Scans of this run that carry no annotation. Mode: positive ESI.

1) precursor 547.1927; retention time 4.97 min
233.0753 11
337.1046 100
338.1096 14
545.4215 5

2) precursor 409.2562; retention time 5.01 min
101.0196 3
107.0896 4
117.0738 3
122.0610 3
148.0591 3
151.0993 7
155.1043 3
157.1045 5
161.1191 3
163.0651 4
181.0847 4
183.1288 4
189.0874 5
193.1144 3
209.1013 5
222.1329 3
237.1146 3
237.1474 4
238.1468 3
251.0868 3
261.1227 5
267.1568 3
269.1209 7
269.1444 3
283.1714 3
289.2425 4
331.0460 3
334.1989 3
355.2455 3
389.2408 3
397.1783 3
406.2284 3
407.1871 4
407.2363 19
407.3274 14
409.2541 100

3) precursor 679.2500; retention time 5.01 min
335.2191 10
337.1018 44
338.1090 8
365.1353 100
365.1973 5
366.1346 18

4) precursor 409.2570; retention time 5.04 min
109.0382 7
113.0590 6
125.0962 8
143.0868 7
158.1297 6
161.1206 6
177.1322 7
185.1130 5
193.1144 10
194.1359 9
195.1131 5
205.1427 6
209.1147 5
221.0787 9
235.0817 5
237.0890 11
237.1465 33
261.1012 11
265.1035 11
269.1320 5
269.2061 7
279.1607 5
295.1498 7
297.2464 7
313.0709 6
321.1657 9
321.2318 6
339.2377 9
342.0639 6
349.1690 5
356.2404 6
391.3258 8
392.2896 7
407.2306 35
407.3537 7
409.2529 100

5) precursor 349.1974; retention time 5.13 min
109.0279 7
109.0764 13
119.0831 9
143.0798 7
151.0748 10
157.0989 14
161.0898 7
171.1035 8
175.1016 9
179.0976 9
184.9897 7
189.1232 8
190.0058 9
193.0906 8
197.0853 7
203.0993 15
208.0589 9
217.1170 9
221.1604 7
223.0858 8
237.1440 7
240.1150 12
244.2126 7
253.1870 7
259.1950 8
261.1082 10
275.1248 12
288.1747 8
289.0777 9
291.1529 11
331.1379 8
331.2017 28
333.3069 8
347.1266 9
347.1875 17
349.1934 100

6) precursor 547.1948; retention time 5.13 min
141.0921 4
183.1266 4
190.1151 7
233.0773 20
234.0802 4
261.1161 9
262.0996 6
277.0854 5
335.2184 42
336.2130 8
337.1042 100
338.1003 21
339.1060 12
351.2267 4
492.3733 5
526.2938 6
529.3476 6
545.3121 4
545.3495 9

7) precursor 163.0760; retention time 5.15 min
105.0035 9
105.0223 18
163.0725 100

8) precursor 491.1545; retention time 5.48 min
104.1099 5
105.0354 28
106.0398 7
125.0902 6
149.0108 7
149.0595 36
150.0620 7
160.9913 10
165.1310 12
176.0362 8
176.0659 6
191.0682 19
192.0781 9
193.1353 44
197.0120 9
208.0946 38
209.0777 5
211.1467 21
252.1644 6
267.0563 18
283.0320 5
285.0572 6
294.2406 6
334.0939 100
335.0984 12
336.2945 5
371.0837 18
372.0782 5
389.0594 6
389.0925 12
409.2734 5
475.0238 7
475.0993 22
489.2479 6
489.2740 7
489.3766 6

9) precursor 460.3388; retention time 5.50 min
149.0609 1
161.0585 6
162.0577 4
163.0571 2
178.0863 29
179.0837 2
336.2809 2
458.3772 2
460.3398 100

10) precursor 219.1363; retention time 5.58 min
105.0303 95
119.8885 39
121.0259 36
160.9432 34
177.0701 53
178.1494 16
178.9457 46
178.9986 28
179.0111 35
182.1578 17
185.0365 28
195.0418 68
197.0039 100
215.0200 96
216.0240 39

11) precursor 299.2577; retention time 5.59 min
95.0825 25
97.0856 27
109.0939 24
121.0623 21
123.1186 38
125.1352 32
135.0985 20
137.0872 22
137.1091 24
139.0917 34
139.1366 21
149.1323 25
151.1458 34
155.1870 20
166.1304 25
170.1147 24
199.0680 20
203.1780 20
219.0136 21
221.2231 46
239.2345 42
245.2287 34
247.2514 30
252.2793 21
257.2458 24
261.2215 38
263.2420 27
265.2510 50
267.0540 21
279.2277 41
280.2220 20
280.2707 45
281.2466 64
282.2770 37
297.2422 28
299.2532 100

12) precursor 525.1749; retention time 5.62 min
99.1205 6
104.1066 5
108.0836 4
109.0973 6
131.0854 4
149.0636 5
150.1319 5
167.1115 5
177.1227 4
184.0729 7
189.0203 6
191.1060 4
207.1510 4
209.0918 7
236.1018 5
239.1846 5
243.0819 4
261.1102 7
277.1882 6
293.2173 4
295.2292 6
305.0978 15
321.1709 4
333.2003 5
337.0821 7
355.1808 6
403.1775 5
404.1790 5
409.1029 6
426.3200 6
522.2267 5
522.2590 7
522.3123 7
522.4241 8
523.3212 19
525.1793 100

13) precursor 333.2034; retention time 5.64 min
105.0343 3
149.0595 73
150.0643 7
333.2018 100

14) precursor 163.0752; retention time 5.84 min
91.0558 3
95.0906 4
105.0191 12
105.0333 29
106.0391 7
163.0729 100

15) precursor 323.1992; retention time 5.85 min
98.9844 39
133.0756 13
136.9970 100
138.9772 25
155.0169 20
155.1110 14
156.9520 20
156.9911 83
169.1154 15
201.1455 17
209.1144 13
211.0644 51
213.0083 16
213.0515 40
213.1583 12
217.1459 15
233.1150 13
235.1352 15
246.1886 23
247.2370 15
248.1615 15
249.1191 14
267.1402 18
268.1075 21
269.1033 71
276.2049 13
287.1572 12
290.1847 18
303.2852 12
304.2083 22
305.2115 15
305.2460 35
306.2343 17
306.7623 11
307.6711 12
308.2646 16

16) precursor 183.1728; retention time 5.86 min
83.0827 15
95.0844 100
96.0898 14
97.1002 65
98.8754 8
99.0479 18
109.0797 18
109.1035 83
123.0920 19
125.0286 12
141.0037 12
165.0841 32
165.1660 44

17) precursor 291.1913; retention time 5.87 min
99.0808 2
121.0989 2
135.0686 4
139.1159 2
157.0741 3
175.1458 2
177.1168 3
191.1327 3
193.1597 3
212.1640 3
247.2233 3
255.2368 2
263.2080 1
272.1640 3
273.1743 1
275.1478 2
275.1956 2
279.2150 1
289.1976 2
291.1920 100

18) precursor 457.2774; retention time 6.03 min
91.0618 68
149.0583 56
149.1364 72
165.0954 76
184.0313 63
184.1295 59
217.0871 87
233.1493 51
235.1480 51
251.1526 62
253.0944 54
257.1963 73
261.1854 64
267.0054 62
269.1155 53
269.2181 64
280.1394 62
280.1823 65
289.1569 55
296.2291 79
313.1508 60
336.2103 51
366.1472 69
397.1140 56
410.2789 82
422.1727 53
423.2902 53
439.3043 60
440.3171 59
440.4080 51
441.2200 62
454.1702 85
455.1002 60
455.1959 100
455.2557 58
455.3161 65

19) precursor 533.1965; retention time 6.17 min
89.0618 21
105.0307 20
110.0624 7
121.0629 27
133.0842 73
134.0916 8
163.0737 100
164.0776 16
165.0908 20
166.0822 7
175.0948 9
177.1134 75
178.9943 13
180.9964 7
201.1613 7
209.1235 13
211.1366 8
215.0218 13
221.1371 12
239.1507 10
247.2012 14
283.1814 10
291.2315 10
327.2203 8
350.1503 7
362.1258 93
363.1384 8
399.1190 45
400.0733 8
400.1163 9
503.1387 52
504.1396 22
521.0984 7
521.1395 27
522.1535 7
531.3373 7

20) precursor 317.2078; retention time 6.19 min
105.0353 3
149.0592 43
150.0628 7
317.2074 100

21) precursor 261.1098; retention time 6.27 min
95.0829 4
133.1078 3
147.0866 4
155.1354 4
161.1309 4
165.1611 3
168.0683 5
173.1416 5
175.1496 3
201.1136 5
201.1776 5
203.1703 5
216.1198 1
221.1527 4
222.1336 6
245.2178 8
259.2030 4
261.1088 100

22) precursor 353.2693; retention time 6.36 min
93.0481 7
93.0761 7
105.0665 5
108.0873 5
125.0796 4
133.0919 5
151.1099 6
152.1061 6
157.0847 6
161.1404 5
171.0888 5
175.1510 5
183.1342 5
189.1667 6
194.1562 5
229.1421 8
229.1982 7
230.1774 7
231.2211 5
239.1661 5
242.1995 5
245.0455 6
249.2197 12
259.2054 12
277.2178 100
278.2192 28
279.2366 8
297.0765 4
309.2414 5
334.2783 7
335.2543 39
336.2640 9
341.0744 5
351.2017 8
351.2374 8
353.2734 56

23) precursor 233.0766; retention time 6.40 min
93.0722 3
109.1004 3
122.1060 2
135.1127 4
159.0950 3
201.0639 4
214.9795 3
233.0755 100

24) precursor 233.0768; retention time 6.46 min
86.8777 3
95.0788 4
107.0867 5
109.1017 4
121.1025 8
137.1356 5
177.1554 7
195.0584 4
203.0572 3
213.1095 2
233.0743 100

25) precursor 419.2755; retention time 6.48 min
86.0987 6
105.0306 8
133.0837 6
138.0842 3
141.0121 4
161.0936 3
163.0728 54
164.0749 6
169.0130 7
178.9969 3
187.0226 10
191.1800 4
197.0061 3
207.0420 3
215.0172 5
221.0590 4
235.1833 4
239.1479 5
240.1381 4
243.0782 4
246.0691 3
271.0844 7
274.0674 3
293.1400 3
293.2616 3
299.0948 5
311.2823 3
345.1496 5
356.2792 3
365.1879 4
387.3034 3
399.2925 4
401.1298 3
401.1971 6
402.1602 4
419.2720 100

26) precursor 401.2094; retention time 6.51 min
105.0331 4
141.0204 6
163.0739 26
169.0129 21
187.0237 11
197.0078 8
215.0170 15
243.0845 8
253.0650 6
271.0814 18
299.1407 9
345.1533 6
399.3052 100
401.2144 4

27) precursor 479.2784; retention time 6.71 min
137.0017 11
172.9979 10
175.0175 5
191.0121 23
193.0569 13
195.1820 4
200.9991 7
219.0051 100
220.0159 6
237.0237 6
249.1243 6
275.0628 7
277.2115 4
283.1302 4
283.1766 11
293.0787 14
349.0712 5
349.1424 43
405.2010 26
423.2156 19
424.2078 5
465.3832 33
477.3271 11
477.4428 6
479.2768 82

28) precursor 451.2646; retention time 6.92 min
85.0677 5
85.1036 6
93.0654 6
95.0819 5
105.0415 8
121.0838 6
130.9538 7
133.0873 6
137.0814 7
156.1442 7
157.1036 10
167.1186 5
174.1231 5
177.1183 5
187.1004 7
195.1593 5
219.1244 5
239.1256 6
239.1580 7
259.1697 5
261.2243 9
262.2231 7
277.2050 5
282.2720 5
323.2578 6
331.2112 5
395.1789 8
431.3127 7
433.3551 5
434.3292 5
434.3719 8
435.3210 5
435.3578 8
449.2398 17
449.2946 13
451.2647 100

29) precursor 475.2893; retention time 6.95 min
123.0075 6
141.0198 13
141.0865 5
159.0273 26
168.9878 10
169.0139 42
176.1025 6
186.9903 5
187.0233 80
188.0255 9
197.0713 9
215.0172 57
216.0186 8
217.0314 8
225.0838 6
243.0837 15
244.0610 5
247.1305 16
271.0802 100
272.0564 7
272.0839 26
285.1644 5
299.1456 30
317.2157 9
327.1435 16
335.1956 13
335.2242 16
336.2181 10
345.1358 8
389.2194 6
401.2100 28
402.1705 6
402.2159 9
458.3647 24
473.3253 13
475.2841 18

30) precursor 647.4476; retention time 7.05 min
175.1090 7
195.1010 7
207.0903 5
209.1183 8
234.1217 9
247.1292 58
248.1278 8
251.1265 45
252.1307 4
281.1361 7
293.2108 5
317.2103 8
318.2182 11
319.2180 9
320.2304 6
333.1910 7
334.2155 7
337.1042 100
350.1999 9
351.2143 14
352.1123 5
353.1977 6
365.1341 7
419.2864 6
419.3225 12
461.3178 6
475.3514 5
491.3333 16
547.3594 18
548.2986 4
548.3629 4
645.4300 8
647.4506 45

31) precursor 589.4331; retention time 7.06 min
107.0820 4
151.0779 3
162.1291 5
165.1461 3
189.1124 3
208.1137 3
235.1704 4
241.0525 3
256.2469 3
261.1016 3
267.0817 3
277.1925 8
277.2179 11
278.1887 4
293.1900 3
295.2080 11
295.2282 6
297.2185 3
333.2068 3
335.2112 3
335.2651 4
337.1059 12
392.3285 3
395.1705 4
409.3228 4
409.3501 10
411.3150 4
417.3292 3
465.8336 3
475.3344 5
489.3540 4
569.2589 4
571.3940 4
587.3652 4
587.4431 5
589.4249 100

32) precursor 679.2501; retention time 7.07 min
247.1201 5
337.1061 51
338.1086 9
365.1341 100
366.0964 5
366.1375 20
677.4365 11
677.4861 14

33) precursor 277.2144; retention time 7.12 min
83.0880 5
93.0595 4
95.0509 3
97.0983 4
119.0884 4
121.1051 5
137.1273 3
149.0645 3
164.1375 3
173.1446 6
177.1526 2
189.1169 3
195.1396 4
203.1441 8
209.1619 4
217.1967 3
234.1519 5
251.2357 3
277.2120 100

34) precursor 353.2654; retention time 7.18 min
95.0886 66
99.0605 47
101.0380 28
111.1196 44
126.1271 50
135.1184 48
145.9711 37
151.0902 44
169.1604 37
190.1265 41
191.1820 31
213.1524 52
218.0710 38
221.1093 28
222.0606 31
230.1360 34
235.2035 90
249.1436 36
250.2125 36
261.2090 41
277.2268 43
279.2289 31
292.2460 39
293.2753 34
295.2173 41
310.3026 31
313.3376 33
329.1379 32
329.1574 31
331.3070 31
333.2658 30
334.2864 86
351.0551 57
351.1210 33
351.1599 61
351.2530 100

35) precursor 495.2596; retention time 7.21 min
91.0576 4
97.1042 4
150.1056 3
189.1571 3
201.1413 4
203.0579 3
211.0777 3
211.0954 4
221.1105 4
237.2137 4
242.1828 3
243.1428 3
255.2322 4
261.2006 4
277.2184 4
280.2649 3
295.1923 3
341.3065 3
354.2791 3
383.1202 13
384.1399 3
390.0774 3
438.2234 4
439.2024 7
440.1728 3
463.2804 6
476.1889 3
476.3611 3
478.3637 6
479.4003 6
480.3984 5
492.2307 4
492.3490 6
493.2470 5
493.3285 27
495.2608 100

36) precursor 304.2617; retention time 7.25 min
81.0759 12
89.0269 12
89.0670 10
107.0667 10
111.1170 9
113.0844 9
130.0496 12
145.0716 16
145.0885 20
146.0822 11
191.0960 6
201.1386 11
209.1371 8
211.2105 9
247.1592 7
260.2058 4
267.2553 4
269.2471 6
289.2797 7
304.2596 100

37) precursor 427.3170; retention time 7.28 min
97.1013 8
123.1188 9
125.0948 8
149.1274 9
170.1447 9
172.1245 10
179.1185 9
187.0901 16
187.1481 10
189.0647 10
213.1250 11
217.1582 8
223.1343 8
225.1670 10
234.1745 10
237.1646 9
243.0979 11
243.1734 9
267.2260 8
271.2379 9
273.2012 9
281.1430 9
283.1675 14
285.1829 12
292.2234 8
293.2110 8
296.2294 9
381.3184 8
391.3120 14
392.3672 10
408.2895 18
409.3046 26
410.2796 11
425.3025 16
425.3378 22
427.3134 100

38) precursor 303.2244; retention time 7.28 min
92.8648 6
135.1086 18
142.0912 15
145.0877 100
162.1046 20
193.8763 7
201.1503 29
202.1734 5
219.1546 16
227.1857 12
265.2559 10
267.1977 14
301.2257 13
301.3017 11

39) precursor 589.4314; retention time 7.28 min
151.1078 3
159.1089 5
189.1056 3
203.1840 3
232.1264 6
233.0773 11
243.2106 5
276.1850 5
277.2122 6
279.2484 6
284.2560 4
295.2254 15
296.2168 5
306.2541 3
307.2539 7
310.2193 4
340.2939 4
375.2958 4
395.1737 6
395.2018 4
410.3554 3
411.3194 4
411.3583 14
416.2865 4
417.3367 5
429.3730 4
489.3477 4
557.3733 4
570.4167 4
572.4437 6
586.2527 4
587.1738 4
587.2557 11
587.3116 10
587.4044 7
589.4246 100

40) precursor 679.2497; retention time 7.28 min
209.1106 5
337.1035 48
338.1037 6
365.1364 100
366.1382 26
379.2829 5
514.4163 8
677.4254 4
677.4844 5

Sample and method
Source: Homo sapiens
Acquired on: maXis
Run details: clinical group: deceased; treatment: decomposition of donor body outdoors; extract: 80% methanol; method: reverse phase C18, positive ESI, maXis II; material: skin swab
Dataset: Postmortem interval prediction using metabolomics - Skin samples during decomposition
